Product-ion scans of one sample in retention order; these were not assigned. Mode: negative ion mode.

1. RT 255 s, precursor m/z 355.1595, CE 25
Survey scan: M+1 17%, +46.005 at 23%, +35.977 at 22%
(99.925,79); (115.920,57); (116.928,310); (150.140,26); (215.106,33); (218.951,28); (218.982,165); (311.171,44); (343.160,35); (355.160,999)

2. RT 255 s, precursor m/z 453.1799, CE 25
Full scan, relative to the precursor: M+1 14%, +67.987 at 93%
(112.985,625); (146.961,59); (174.956,326); (180.973,138); (215.148,121); (248.904,38); (248.962,143); (316.889,58); (338.879,61); (385.192,999)

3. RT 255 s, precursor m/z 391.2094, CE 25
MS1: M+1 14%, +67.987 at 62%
(102.956,95); (112.985,285); (123.998,88); (174.956,113); (213.852,240); (254.923,258); (255.235,246); (323.223,377); (347.147,510); (391.210,999)

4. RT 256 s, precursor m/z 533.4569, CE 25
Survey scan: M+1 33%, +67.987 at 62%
(155.016,26); (174.956,28); (255.234,999); (265.899,25); (533.457,516)

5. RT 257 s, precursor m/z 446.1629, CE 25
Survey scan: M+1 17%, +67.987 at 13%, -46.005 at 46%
(103.920,321); (174.956,999); (242.946,662); (357.176,627); (401.165,624)

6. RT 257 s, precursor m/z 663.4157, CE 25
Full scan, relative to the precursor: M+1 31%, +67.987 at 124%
(112.985,85); (162.134,49); (213.825,146); (301.902,62); (323.216,65); (385.192,865); (410.850,53); (580.701,49); (595.429,999); (649.737,48)

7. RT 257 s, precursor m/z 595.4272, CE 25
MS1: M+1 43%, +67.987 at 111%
(112.984,50); (212.808,17); (213.869,44); (213.888,20); (248.903,26); (301.945,35); (323.221,22); (339.159,17); (470.091,21); (595.428,999)

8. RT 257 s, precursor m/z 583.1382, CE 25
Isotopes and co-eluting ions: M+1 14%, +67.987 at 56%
(96.935,127); (174.956,999); (180.216,131); (242.945,490); (304.917,145); (385.194,376); (392.387,125); (515.150,887)

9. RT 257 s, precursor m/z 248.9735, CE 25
(112.985,999); (136.910,26); (180.912,105); (180.923,70); (180.973,30); (248.974,884)

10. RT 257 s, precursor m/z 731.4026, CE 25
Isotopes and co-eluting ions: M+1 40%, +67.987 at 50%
(112.985,57); (159.982,49); (174.955,122); (385.193,999); (411.663,50); (541.329,55); (595.429,510)

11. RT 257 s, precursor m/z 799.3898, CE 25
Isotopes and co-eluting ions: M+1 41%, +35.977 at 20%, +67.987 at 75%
(174.955,238); (385.193,999); (453.183,145); (521.111,105); (538.179,90); (595.431,341)

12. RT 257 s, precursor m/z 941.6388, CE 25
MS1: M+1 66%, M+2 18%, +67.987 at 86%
(385.192,362); (595.425,999); (713.775,87); (805.664,243)

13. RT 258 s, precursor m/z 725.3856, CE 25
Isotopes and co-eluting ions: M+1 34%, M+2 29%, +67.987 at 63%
(174.956,426); (242.945,125); (301.950,140); (385.193,999); (451.089,88); (595.432,227); (618.729,101); (725.385,956)

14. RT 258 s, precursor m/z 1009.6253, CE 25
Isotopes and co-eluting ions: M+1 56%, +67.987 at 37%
(167.061,134); (278.798,151); (351.690,146); (385.191,686); (398.971,152); (404.314,159); (584.183,176); (595.427,999); (805.662,201); (830.824,148)

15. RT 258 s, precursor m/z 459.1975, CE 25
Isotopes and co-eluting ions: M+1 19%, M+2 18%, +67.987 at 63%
(112.985,999); (174.956,323); (255.234,229); (288.022,177); (323.222,926); (336.717,179)

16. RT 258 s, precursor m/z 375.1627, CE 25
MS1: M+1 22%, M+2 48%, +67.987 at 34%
(96.959,62); (96.969,85); (102.956,410); (107.850,68); (112.985,76); (170.944,69); (217.975,83); (238.877,74); (339.157,73); (375.166,999)

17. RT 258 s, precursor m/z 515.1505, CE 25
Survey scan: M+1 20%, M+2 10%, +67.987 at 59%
(91.016,31); (146.961,93); (174.956,999); (213.811,120); (242.944,200); (301.952,32); (310.933,70); (385.193,574); (515.151,450)

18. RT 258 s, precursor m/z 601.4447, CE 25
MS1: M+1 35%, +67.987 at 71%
(255.234,577); (323.222,999); (354.247,100); (533.455,284); (601.449,461)

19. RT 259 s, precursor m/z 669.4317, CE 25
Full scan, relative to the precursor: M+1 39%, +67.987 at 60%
(112.985,212); (135.979,73); (255.234,480); (323.222,999); (533.456,183); (583.700,92)

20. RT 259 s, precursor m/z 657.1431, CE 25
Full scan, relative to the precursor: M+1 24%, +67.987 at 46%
(174.956,730); (191.839,155); (242.945,355); (244.217,148); (336.063,149); (385.193,999); (453.178,178); (563.506,145); (573.665,163); (620.373,187)

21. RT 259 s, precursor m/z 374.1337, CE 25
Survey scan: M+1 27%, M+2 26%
(98.082,101); (102.956,108); (118.900,136); (174.956,122); (214.125,366); (281.705,100); (338.157,355); (374.133,999)

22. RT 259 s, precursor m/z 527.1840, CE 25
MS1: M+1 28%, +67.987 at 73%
(112.985,999); (154.198,167); (248.900,146); (301.901,292); (323.222,708); (459.141,505)

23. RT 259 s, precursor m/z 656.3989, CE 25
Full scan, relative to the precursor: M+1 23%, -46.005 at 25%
(103.919,642); (163.198,350); (174.956,544); (217.976,392); (304.920,380); (385.192,714); (497.226,353); (533.764,336); (567.411,572); (656.398,999)

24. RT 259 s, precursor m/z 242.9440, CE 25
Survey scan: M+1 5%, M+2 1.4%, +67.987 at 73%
(146.961,261); (174.956,999)

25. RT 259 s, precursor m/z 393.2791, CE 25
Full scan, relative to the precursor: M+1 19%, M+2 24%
(215.041,704); (215.061,530); (228.888,405); (311.146,515); (325.184,660); (337.915,404); (342.407,460); (349.142,999); (354.423,432)

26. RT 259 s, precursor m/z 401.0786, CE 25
(112.985,998); (174.956,254); (190.062,161); (248.904,155); (306.914,177); (313.099,376); (313.185,999); (331.111,743); (357.091,596); (357.176,604)

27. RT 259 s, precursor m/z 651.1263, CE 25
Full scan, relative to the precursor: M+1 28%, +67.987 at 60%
(174.956,701); (262.210,215); (304.915,323); (385.192,256); (395.186,476); (396.795,175); (515.151,999)

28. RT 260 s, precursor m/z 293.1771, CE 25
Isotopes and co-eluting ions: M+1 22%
(89.024,357); (157.012,382); (174.955,198); (215.055,225); (220.147,140); (221.155,819); (236.106,999); (293.179,538)

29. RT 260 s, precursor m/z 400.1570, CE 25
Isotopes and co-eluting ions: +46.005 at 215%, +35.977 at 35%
(99.925,523); (107.109,302); (112.985,467); (115.920,999); (168.832,295); (174.956,317); (355.158,935)

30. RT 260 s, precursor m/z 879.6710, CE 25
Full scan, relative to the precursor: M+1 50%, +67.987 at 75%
(189.820,265); (200.788,286); (255.234,999); (323.223,933); (336.310,280); (512.192,286); (533.457,786); (730.075,314)

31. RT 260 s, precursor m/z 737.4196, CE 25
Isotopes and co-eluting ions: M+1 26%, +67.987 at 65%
(105.983,172); (112.985,361); (255.234,257); (288.755,182); (323.222,999); (332.397,185); (361.823,176); (459.145,214); (484.412,185); (533.451,264)

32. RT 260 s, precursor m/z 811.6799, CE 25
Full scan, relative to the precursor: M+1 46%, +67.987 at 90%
(147.935,206); (214.885,379); (214.905,417); (255.235,691); (359.005,230); (433.986,206); (472.504,226); (533.451,999); (736.499,237); (811.684,374)

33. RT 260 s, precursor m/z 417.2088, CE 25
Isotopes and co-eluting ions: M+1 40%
(80.952,64); (212.933,110); (280.921,104); (373.219,96); (381.964,80); (417.209,999)

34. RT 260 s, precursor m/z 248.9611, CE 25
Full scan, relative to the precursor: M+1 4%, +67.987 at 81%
(112.985,999); (180.912,112); (180.923,79); (180.973,28)

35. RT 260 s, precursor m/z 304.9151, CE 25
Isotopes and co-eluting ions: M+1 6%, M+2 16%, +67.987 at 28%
(146.961,168); (174.956,999); (304.916,37)

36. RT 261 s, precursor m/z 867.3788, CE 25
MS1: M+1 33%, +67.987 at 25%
(215.210,560); (215.231,411); (313.054,310); (385.194,999); (527.031,382); (549.679,330); (595.433,612)

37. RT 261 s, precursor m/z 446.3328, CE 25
(103.920,82); (174.956,712); (179.221,62); (189.245,74); (215.935,107); (242.945,281); (313.187,91); (357.176,235); (401.165,106); (446.331,999)

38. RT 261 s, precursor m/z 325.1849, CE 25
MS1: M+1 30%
(108.974,46); (144.905,53); (144.943,42); (144.958,55); (146.961,94); (174.956,123); (188.949,81); (189.008,226); (217.978,57); (325.185,999)

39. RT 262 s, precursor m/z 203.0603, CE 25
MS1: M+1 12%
(114.938,69); (118.966,91); (156.999,78); (158.998,26); (161.013,999); (175.065,23); (203.060,237)

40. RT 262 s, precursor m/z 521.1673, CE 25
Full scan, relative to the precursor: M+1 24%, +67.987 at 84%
(112.985,514); (133.951,60); (174.956,594); (180.972,160); (248.902,76); (248.963,213); (251.236,59); (316.889,95); (385.192,999); (409.905,76)

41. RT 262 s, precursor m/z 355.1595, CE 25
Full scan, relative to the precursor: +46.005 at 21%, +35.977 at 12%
(99.925,62); (100.933,35); (115.920,63); (116.928,277); (215.097,41); (218.983,164); (301.942,36); (343.162,27); (355.160,999)

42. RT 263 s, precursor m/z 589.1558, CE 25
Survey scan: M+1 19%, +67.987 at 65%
(75.108,169); (112.985,513); (174.956,888); (209.896,180); (242.944,157); (248.961,397); (316.887,211); (385.193,999)

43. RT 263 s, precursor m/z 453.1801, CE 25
(112.985,999); (164.928,77); (174.955,214); (180.973,249); (248.903,215); (248.961,250); (316.891,135); (323.264,73); (385.191,586); (386.790,70)

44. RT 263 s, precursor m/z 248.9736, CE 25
(112.985,999); (180.912,139); (180.923,68); (180.972,31); (248.974,964)

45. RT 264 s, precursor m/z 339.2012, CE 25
(79.028,62); (134.976,68); (144.847,61); (164.048,62); (186.931,82); (215.980,89); (274.744,76); (283.153,80); (288.902,124); (339.201,999)

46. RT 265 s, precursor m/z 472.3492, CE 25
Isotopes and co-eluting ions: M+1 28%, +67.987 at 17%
(90.968,48); (109.012,54); (171.993,48); (213.865,54); (282.157,52); (359.049,50); (472.348,999)

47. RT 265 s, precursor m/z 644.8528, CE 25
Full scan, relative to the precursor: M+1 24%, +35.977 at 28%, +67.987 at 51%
(174.956,243); (266.321,91); (284.228,94); (286.198,92); (304.915,999); (348.044,108); (372.906,168); (515.162,122)

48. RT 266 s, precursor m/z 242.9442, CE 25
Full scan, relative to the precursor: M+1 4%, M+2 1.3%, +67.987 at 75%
(146.961,248); (174.956,999)

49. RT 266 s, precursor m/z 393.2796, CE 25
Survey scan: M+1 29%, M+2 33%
(117.125,619); (173.947,692); (189.009,999); (189.932,717); (253.162,614); (312.282,591); (325.183,982)

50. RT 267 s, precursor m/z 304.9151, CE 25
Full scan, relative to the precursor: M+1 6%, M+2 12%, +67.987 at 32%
(146.961,165); (174.956,999); (304.915,34)

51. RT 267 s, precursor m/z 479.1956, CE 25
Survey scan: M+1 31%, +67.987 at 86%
(83.092,42); (129.064,38); (174.956,332); (206.915,43); (213.752,89); (213.775,75); (246.912,43); (274.905,145); (411.208,999); (411.267,69)

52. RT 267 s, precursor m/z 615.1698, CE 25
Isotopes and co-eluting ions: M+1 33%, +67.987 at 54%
(98.939,70); (174.956,640); (214.263,142); (242.944,140); (337.754,74); (375.089,76); (411.208,999); (479.195,106); (485.105,81); (547.131,86)

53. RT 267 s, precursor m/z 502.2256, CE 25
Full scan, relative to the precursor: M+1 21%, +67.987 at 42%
(103.920,147); (146.975,281); (174.957,449); (190.965,999); (215.250,214); (304.917,356); (341.216,218); (385.208,618); (429.198,378); (502.226,243)

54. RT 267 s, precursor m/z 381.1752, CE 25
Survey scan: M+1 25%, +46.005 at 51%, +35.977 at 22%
(97.930,81); (99.925,88); (115.920,84); (116.928,288); (147.963,93); (148.180,88); (174.955,165); (176.960,115); (214.957,186); (381.174,999)

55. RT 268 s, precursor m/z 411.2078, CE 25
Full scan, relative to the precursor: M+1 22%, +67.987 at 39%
(190.929,11); (214.031,40); (242.864,14); (274.906,31); (281.249,18); (285.104,13); (363.186,22); (381.199,72); (383.213,77); (411.208,999)

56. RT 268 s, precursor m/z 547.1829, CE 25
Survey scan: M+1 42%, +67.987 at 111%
(174.956,563); (217.972,55); (274.904,105); (342.891,92); (411.208,999); (496.332,51)

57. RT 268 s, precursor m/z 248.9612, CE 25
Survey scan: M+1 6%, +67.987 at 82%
(112.985,999); (136.909,20); (180.912,112); (180.923,76); (180.972,23)

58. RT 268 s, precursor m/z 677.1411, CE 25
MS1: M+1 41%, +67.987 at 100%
(174.957,553); (214.863,259); (214.884,159); (304.916,302); (411.208,294); (421.321,133); (424.286,133); (468.430,179); (482.414,131); (541.166,999)

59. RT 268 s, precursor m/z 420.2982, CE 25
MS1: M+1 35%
(148.957,479); (149.982,262); (193.993,267); (205.791,298); (216.945,999); (238.105,262); (284.934,513); (319.879,279)

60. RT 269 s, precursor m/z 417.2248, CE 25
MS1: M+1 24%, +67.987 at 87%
(112.985,915); (212.935,175); (214.051,318); (214.073,135); (225.138,150); (280.922,403); (281.251,632); (349.237,999); (373.161,709); (417.223,669)

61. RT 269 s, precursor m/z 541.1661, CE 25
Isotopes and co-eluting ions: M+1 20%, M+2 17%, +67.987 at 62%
(118.065,50); (146.961,104); (174.956,999); (190.929,45); (220.259,43); (297.849,47); (325.102,46); (411.208,860); (473.272,105); (541.167,579)

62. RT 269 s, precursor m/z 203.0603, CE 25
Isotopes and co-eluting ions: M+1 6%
(114.938,86); (118.966,116); (156.999,73); (158.998,57); (161.013,999); (175.065,22); (201.045,28); (203.060,278)

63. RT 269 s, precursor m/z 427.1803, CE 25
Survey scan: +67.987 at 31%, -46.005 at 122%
(103.920,234); (134.102,206); (174.957,248); (199.907,250); (213.920,615); (281.973,233); (383.191,999)

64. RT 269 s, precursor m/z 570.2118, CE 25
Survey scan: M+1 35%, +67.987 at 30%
(91.874,339); (129.975,355); (174.957,770); (190.965,999); (216.147,643); (304.917,929); (358.895,435); (429.193,590); (502.224,586)

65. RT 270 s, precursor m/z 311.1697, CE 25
(146.961,87); (174.956,999); (242.944,36); (311.170,83)

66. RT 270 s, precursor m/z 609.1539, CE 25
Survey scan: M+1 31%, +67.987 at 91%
(174.956,710); (292.198,136); (303.872,107); (304.916,135); (411.211,311); (476.730,115); (541.165,999)

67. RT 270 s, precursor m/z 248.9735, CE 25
(112.985,999); (180.912,103); (180.923,70); (180.973,29); (248.974,807)

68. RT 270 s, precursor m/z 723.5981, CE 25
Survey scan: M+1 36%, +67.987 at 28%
(215.909,24); (283.265,999); (284.270,44); (723.600,205)

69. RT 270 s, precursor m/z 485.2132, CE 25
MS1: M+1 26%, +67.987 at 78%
(112.985,999); (126.905,101); (217.073,125); (257.869,78); (280.920,215); (281.249,624); (349.237,982); (417.166,176)

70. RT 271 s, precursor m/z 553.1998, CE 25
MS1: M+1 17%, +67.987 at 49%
(104.060,95); (112.985,999); (116.032,93); (248.903,161); (280.918,121); (281.251,128); (348.910,138); (349.237,845); (441.837,96); (485.158,289)

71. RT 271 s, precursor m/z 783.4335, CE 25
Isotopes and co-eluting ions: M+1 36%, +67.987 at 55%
(217.977,99); (220.124,93); (351.773,97); (411.208,999); (506.016,87); (522.854,90); (647.462,596); (700.819,123)

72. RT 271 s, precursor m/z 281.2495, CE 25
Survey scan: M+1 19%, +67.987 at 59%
(234.933,8); (281.249,999)

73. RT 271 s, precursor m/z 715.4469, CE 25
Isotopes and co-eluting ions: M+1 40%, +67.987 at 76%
(178.781,59); (213.851,92); (213.874,162); (230.116,63); (301.943,137); (411.208,999); (617.236,67); (647.459,984)

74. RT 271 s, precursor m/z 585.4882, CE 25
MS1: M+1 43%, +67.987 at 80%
(281.250,999); (300.763,31); (444.949,34); (545.523,32); (556.517,38); (585.488,400)

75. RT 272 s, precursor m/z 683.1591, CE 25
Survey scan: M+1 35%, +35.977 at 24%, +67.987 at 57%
(106.900,113); (174.956,929); (175.944,117); (182.974,109); (242.944,371); (301.897,205); (347.655,123); (411.208,999); (479.196,305); (564.599,132)

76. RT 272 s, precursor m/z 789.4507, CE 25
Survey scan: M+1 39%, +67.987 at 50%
(112.985,450); (151.038,151); (281.250,268); (349.237,999); (693.760,170)

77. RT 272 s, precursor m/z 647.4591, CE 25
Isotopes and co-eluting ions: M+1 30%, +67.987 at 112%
(169.152,35); (217.981,40); (274.901,27); (434.098,34); (454.926,28); (647.459,999)

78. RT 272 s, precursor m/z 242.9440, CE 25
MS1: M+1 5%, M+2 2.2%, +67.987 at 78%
(146.961,265); (174.956,999)

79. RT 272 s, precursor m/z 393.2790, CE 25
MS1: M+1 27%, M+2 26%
(80.944,283); (89.024,999); (188.934,337); (215.751,480); (243.944,334); (325.187,730); (384.011,335); (389.448,302)

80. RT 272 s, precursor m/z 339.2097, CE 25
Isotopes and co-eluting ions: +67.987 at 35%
(103.962,192); (117.035,183); (131.834,174); (158.928,212); (281.250,999)

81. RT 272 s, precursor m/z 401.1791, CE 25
(96.969,124); (112.985,309); (180.974,88); (265.899,65); (307.023,76); (313.100,143); (331.109,237); (333.001,71); (357.089,160); (401.179,999)

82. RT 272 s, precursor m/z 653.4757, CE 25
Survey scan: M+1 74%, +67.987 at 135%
(143.190,121); (158.994,107); (213.757,261); (281.250,911); (349.237,999); (472.171,115); (585.490,295)

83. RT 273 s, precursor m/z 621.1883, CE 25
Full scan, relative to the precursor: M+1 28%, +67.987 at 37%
(112.985,999); (180.973,247); (181.113,169); (213.892,657); (245.278,184); (248.904,214); (281.249,184); (349.238,496); (485.042,213); (485.156,486)

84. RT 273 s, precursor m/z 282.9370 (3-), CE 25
(82.774,167); (141.472,140); (146.961,999); (152.978,267); (195.409,135); (214.949,255); (342.012,164); (361.134,178)

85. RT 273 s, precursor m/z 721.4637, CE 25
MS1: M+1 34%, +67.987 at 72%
(80.003,127); (112.985,248); (136.913,129); (164.901,140); (217.972,138); (254.952,150); (278.972,147); (281.250,588); (349.237,999); (585.487,260)

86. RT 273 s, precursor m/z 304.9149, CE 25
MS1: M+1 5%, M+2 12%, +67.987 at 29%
(146.961,179); (174.956,999); (304.915,33)

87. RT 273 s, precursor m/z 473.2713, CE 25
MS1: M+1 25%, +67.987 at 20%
(96.936,43); (145.009,91); (188.998,338); (200.967,52); (220.091,42); (268.889,54); (473.271,999)

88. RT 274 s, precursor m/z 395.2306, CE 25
(112.985,115); (146.938,542); (174.956,666); (190.928,999); (191.947,140); (215.913,82); (242.943,82); (258.916,73); (367.236,573); (395.230,928)

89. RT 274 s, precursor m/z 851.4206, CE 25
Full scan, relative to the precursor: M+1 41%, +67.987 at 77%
(97.974,260); (174.955,265); (216.253,275); (216.273,363); (230.762,230); (341.856,226); (376.966,263); (411.210,999); (647.459,630); (655.087,236)

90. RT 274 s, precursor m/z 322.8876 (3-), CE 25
(89.218,92); (102.956,182); (135.099,94); (164.353,106); (174.956,799); (186.929,357); (186.942,199); (254.923,999); (255.235,285); (915.988,118)

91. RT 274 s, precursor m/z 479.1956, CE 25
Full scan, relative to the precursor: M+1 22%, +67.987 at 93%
(136.998,25); (146.961,62); (174.956,308); (214.019,41); (274.906,95); (383.213,44); (411.146,49); (411.208,999)

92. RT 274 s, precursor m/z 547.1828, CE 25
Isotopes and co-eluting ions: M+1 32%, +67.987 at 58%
(146.961,49); (174.956,570); (214.273,81); (231.898,50); (242.944,51); (274.905,49); (301.944,42); (342.892,67); (411.208,999); (411.267,67)

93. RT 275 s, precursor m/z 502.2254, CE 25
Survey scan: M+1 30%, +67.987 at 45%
(103.919,69); (146.974,150); (174.956,171); (190.965,999); (216.939,74); (304.914,173); (341.215,202); (385.206,495); (429.196,355); (502.224,205)

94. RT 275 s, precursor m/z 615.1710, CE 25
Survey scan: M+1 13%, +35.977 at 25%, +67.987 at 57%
(174.956,505); (198.952,59); (215.170,121); (242.944,135); (264.207,53); (410.875,61); (411.208,999); (479.196,137)

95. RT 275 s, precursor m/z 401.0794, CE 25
(96.969,185); (112.985,999); (174.957,236); (180.974,235); (196.883,200); (248.907,213); (264.941,171); (313.102,254); (331.111,569); (357.091,610)

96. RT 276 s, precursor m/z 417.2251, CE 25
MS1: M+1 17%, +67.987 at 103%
(112.985,651); (188.813,251); (212.934,796); (215.933,319); (280.921,999); (281.250,713); (349.239,751); (373.163,456); (407.985,262); (417.221,487)

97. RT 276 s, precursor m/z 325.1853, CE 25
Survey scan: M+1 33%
(108.924,47); (144.944,54); (146.961,49); (174.956,136); (188.950,83); (189.008,236); (231.119,39); (260.960,42); (325.185,999)

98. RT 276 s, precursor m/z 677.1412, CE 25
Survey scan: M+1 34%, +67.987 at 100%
(168.130,156); (174.956,357); (232.734,151); (304.916,309); (404.865,156); (411.209,282); (478.065,184); (541.167,999); (652.213,162)

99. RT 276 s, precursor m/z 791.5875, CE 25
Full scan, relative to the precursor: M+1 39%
(80.668,189); (88.307,208); (132.225,206); (283.266,999); (723.602,490)

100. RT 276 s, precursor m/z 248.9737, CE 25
(112.985,999); (136.909,24); (180.912,125); (180.923,74); (180.972,34); (248.974,841)

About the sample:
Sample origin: Homo sapiens
Acquired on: ABI Sciex 6600 TripleTOF
Sample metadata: genotype: wild type; material: Cultured cells; strain: PLC/PRF/5 (PLC) hepatocellular carcinoma cell line; chromatography: HILIC; ACQUITY UPLC BEH Amide (100 x 2.1mm,1.7um)
Dataset: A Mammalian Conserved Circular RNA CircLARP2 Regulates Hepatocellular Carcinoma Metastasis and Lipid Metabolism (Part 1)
